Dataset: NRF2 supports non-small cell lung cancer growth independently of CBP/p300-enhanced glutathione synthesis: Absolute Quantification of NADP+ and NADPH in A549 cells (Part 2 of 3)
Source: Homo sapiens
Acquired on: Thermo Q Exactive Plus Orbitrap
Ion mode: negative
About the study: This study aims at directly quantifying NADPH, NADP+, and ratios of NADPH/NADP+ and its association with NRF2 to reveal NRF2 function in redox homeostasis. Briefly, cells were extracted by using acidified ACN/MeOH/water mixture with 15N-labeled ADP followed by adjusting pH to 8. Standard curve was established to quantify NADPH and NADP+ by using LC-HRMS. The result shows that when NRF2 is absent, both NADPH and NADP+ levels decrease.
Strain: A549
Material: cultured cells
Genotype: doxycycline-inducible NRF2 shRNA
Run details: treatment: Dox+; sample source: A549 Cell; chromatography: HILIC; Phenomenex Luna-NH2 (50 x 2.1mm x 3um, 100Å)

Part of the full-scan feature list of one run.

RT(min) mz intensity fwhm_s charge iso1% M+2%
0.24 135.971 1.2e6 3 - - -
0.30 132.982 6.5e5 3 - - -
0.30 172.081 5.4e5 6 - - -
0.32 76.970 4.1e5 5 - - -
0.32 60.020 6.8e4 1 - - -
0.33 73.030 6.1e5 9 - - -
0.34 132.982 6.8e5 3 - - -
0.34 172.082 5.3e5 5 - - -
0.35 818.593 2.4e5 5 - - -
0.36 135.971 1.2e6 5 - - -
0.36 157.054 8.7e4 6 - - -
0.36 68.014 7.8e4 8 - - -
0.37 94.981 1.1e6 6 - - -
0.37 155.002 2.6e5 7 - - -
0.38 359.015 1.6e5 3 - - -
0.38 414.985 1.4e5 3 - - -
0.38 179.056 1.2e5 4 - - -
0.38 816.577 8.6e4 4 - - -
0.38 263.098 8.1e4 2 - - -
0.39 157.124 1.7e6 3 - - -
0.39 132.982 9.8e5 3 - - -
0.39 695.313 4.1e5 6 - - -
0.39 378.985 1.3e5 5 - - -
0.39 761.582 7.4e4 4 - - -
0.39 376.998 6.9e4 2 - - -
0.39 281.108 6.7e4 3 - - -
0.39 202.030 7.4e4 4 - - -
0.40 456.996 9.5e5 3 1 13 -
0.40 554.347 4.4e5 3 - - -
0.40 442.980 1.5e5 3 - - -
0.40 844.607 7.9e4 5 - - -
0.40 99.007 1.1e6 2 - - -
0.40 371.121 3.7e5 4 1 28 -
0.40 580.363 2.3e5 3 - - -
0.40 819.597 1.3e5 5 - - -
0.40 582.379 1.1e5 3 1 37 -
0.40 90.972 1.1e5 5 - - -
0.40 524.983 8.3e4 2 - - -
0.41 284.991 1.3e6 5 1 11 -
0.41 96.977 4.5e5 3 - - -
